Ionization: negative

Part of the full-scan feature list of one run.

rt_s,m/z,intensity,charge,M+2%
197,118.990,6.1e0,-,-
198,1091.310,1.6e1,-,-
199,553.181,1.2e1,-,-
199,102.950,2.5e1,-,-
199,837.080,9.1e0,-,-
201,134.990,8.6e0,-,-
201,380.033,2.3e1,-,-
201,103.923,1.4e1,-,-
201,118.994,7.9e0,-,-
202,784.147,4.8e1,-,-
202,206.967,9.8e0,-,-
204,978.112,4.7e1,-,-
204,152.896,3.3e1,-,-
204,344.899,1.9e1,-,-
204,210.901,1.8e1,-,-
204,545.011,6.0e1,-,-
204,642.981,4.8e1,-,-
204,963.132,3.5e1,-,-
204,116.930,2.9e1,-,-
204,196.888,1.3e1,-,-
204,115.922,1.3e1,-,-
205,529.014,5.6e1,-,-
205,720.989,4.4e1,-,-
205,921.058,4.2e1,-,-
205,574.048,3.0e1,-,-
205,517.027,2.8e1,-,-
205,502.977,2.6e1,-,-
205,205.045,2.4e1,-,-
205,945.119,1.3e1,-,-
205,839.077,1.2e1,-,-
206,448.275,4.4e1,-,-
206,497.047,3.9e1,-,-
206,911.098,2.4e1,-,-
206,797.141,1.6e1,-,-
206,595.956,1.2e1,-,-
206,511.038,1.1e1,-,-
206,461.034,3.9e1,-,-
206,800.042,3.8e1,-,-
206,886.088,3.3e1,-,-
207,537.198,5.4e1,-,-
207,447.257,2.9e1,-,-
207,530.038,5.1e1,-,-
209,478.086,1.3e1,-,-
209,786.157,1.0e1,-,-
210,372.043,4.2e1,-,-
210,436.034,1.0e1,-,-
210,117.933,6.1e0,-,-
211,551.173,1.9e1,-,-
211,134.990,1.6e1,-,-
211,112.985,7.1e0,-,-
211,355.009,5.4e0,-,-
211,1019.349,1.1e1,-,-
212,372.039,3.5e1,-,-
213,429.139,6.0e1,-,-
213,206.973,1.8e1,-,-
213,145.931,1.0e1,-,-
213,156.894,7.1e0,-,-
213,117.928,5.1e0,-,-
214,116.930,2.8e1,-,-
214,648.187,2.1e1,-,-
214,135.046,1.6e1,-,-
214,495.038,1.2e1,-,-
214,452.041,1.1e1,-,-
214,160.896,6.1e0,-,-
214,116.927,2.3e1,-,-
214,748.253,7.1e0,-,-
214,218.873,5.1e0,-,-
215,323.134,2.0e1,-,-
216,351.120,1.6e1,-,-
216,337.110,1.3e1,-,-
217,103.923,9.1e0,-,-
217,325.090,2.1e1,-,-
217,901.239,1.4e1,-,-
217,1134.308,1.1e1,-,-
217,112.988,7.3e0,-,-
218,537.119,3.7e1,1,-
218,1133.278,3.3e1,-,-
219,164.898,4.1e0,-,-
220,102.950,2.4e1,-,-
220,494.089,8.1e0,-,-
220,481.077,6.1e0,-,-
220,293.125,2.7e1,-,-
220,174.883,6.1e0,-,-
221,206.979,1.9e1,-,-
221,408.030,2.1e1,-,-
221,173.873,1.2e1,-,-
222,262.856,9.9e0,-,-
222,295.078,5.1e0,-,-
222,247.062,6.0e1,-,-
222,510.097,3.9e1,-,-
222,484.030,1.2e1,-,-
223,340.105,1.3e1,-,-
223,190.048,1.1e1,-,-
223,373.043,7.2e0,-,-
224,351.123,3.6e1,-,-
224,118.998,8.9e0,-,-
224,115.925,8.0e0,-,-
224,785.161,1.7e1,-,-
224,206.974,1.3e1,-,-
224,117.933,5.0e0,-,-
225,385.118,4.7e1,-,-
225,372.035,3.1e1,-,-
225,858.136,2.1e1,-,-
226,909.304,1.2e1,-,-
227,115.920,7.0e0,-,-
228,486.981,3.6e1,-,-
228,436.398,2.6e1,-,-
228,285.125,1.8e1,-,-
229,520.975,5.4e1,-,-
229,925.048,2.0e1,-,-
229,436.820,3.0e1,-,-
229,555.974,1.8e1,-,-
230,976.038,1.6e1,-,-
230,809.186,5.0e1,-,-
230,537.008,3.7e1,-,-
230,372.040,3.0e1,-,-
230,896.078,2.2e1,-,-
230,113.024,1.5e1,-,-
231,923.088,5.8e1,-,-
231,793.210,5.3e1,-,-
231,1208.270,5.3e1,-,-
231,922.110,5.1e1,-,-
231,222.059,4.2e1,-,-
231,630.049,2.5e1,-,-
231,1242.245,2.4e1,-,-
231,846.121,1.9e1,-,-
231,858.124,1.5e1,-,-
231,161.044,1.2e1,-,-
231,447.058,5.5e1,-,-
231,484.045,5.4e1,-,-
231,453.102,5.3e1,-,-
231,305.967,3.9e1,-,-
231,608.169,3.5e1,-,-
231,385.307,2.7e1,-,-
231,193.049,2.2e1,-,-
231,520.015,2.0e1,-,-
231,428.104,1.6e1,-,-
232,536.009,3.1e1,-,-
232,897.126,2.0e1,-,-
232,785.140,1.5e1,-,-
234,716.096,3.6e1,-,-
235,811.276,1.1e1,-,-
236,529.984,5.9e1,-,-
236,977.110,4.3e1,-,-
236,711.103,3.3e1,-,-
236,879.163,3.2e1,-,-
236,507.032,3.2e1,-,-
236,537.004,2.2e1,-,-
236,565.065,1.4e1,-,-
237,336.989,1.2e1,-,-
237,1029.235,6.1e1,-,-
237,652.106,1.5e1,-,-
237,115.921,1.1e1,-,-
237,134.992,9.1e0,-,-
238,193.051,5.9e1,-,-
238,739.194,2.1e1,-,-
238,388.049,1.3e1,-,-
238,572.011,1.7e1,-,-
238,206.967,1.2e1,-,-
238,435.059,9.1e0,-,-
239,607.142,2.1e1,-,-
240,325.091,4.2e1,-,-
240,455.086,4.0e1,-,-
240,810.126,3.1e1,-,-
240,427.092,3.0e1,-,-
240,734.141,4.5e1,-,-
240,224.069,3.8e1,-,-
240,549.076,2.4e1,-,-
240,427.999,2.2e1,-,-
240,505.062,1.5e1,-,-
241,209.047,5.2e1,-,-
241,769.200,3.8e1,-,-
241,191.037,3.7e1,-,-
241,450.054,2.3e1,-,-
241,836.362,4.4e1,-,-
241,511.059,1.6e1,-,-
241,761.227,1.0e1,-,-
242,161.046,6.0e1,-,-
242,421.160,4.3e1,-,-
242,798.318,3.0e1,-,-
242,828.290,2.8e1,-,-
242,101.026,1.8e1,-,-
242,813.305,5.4e1,-,-
243,195.068,4.3e1,-,-
243,991.356,2.6e1,1,-
243,975.349,2.2e1,-,-
243,134.987,1.8e1,-,-
243,784.133,1.5e1,-,-
244,381.075,1.7e1,-,-
244,812.298,1.6e1,-,-
244,879.340,3.2e1,-,-
244,103.919,1.1e1,-,-
245,102.950,2.2e1,-,-
245,786.228,1.4e1,-,-
245,134.995,1.3e1,-,-
245,960.284,8.4e0,-,-
245,112.984,8.1e0,-,-
246,747.238,4.9e1,1,-
246,735.124,6.1e0,-,-
247,585.196,2.0e1,-,-
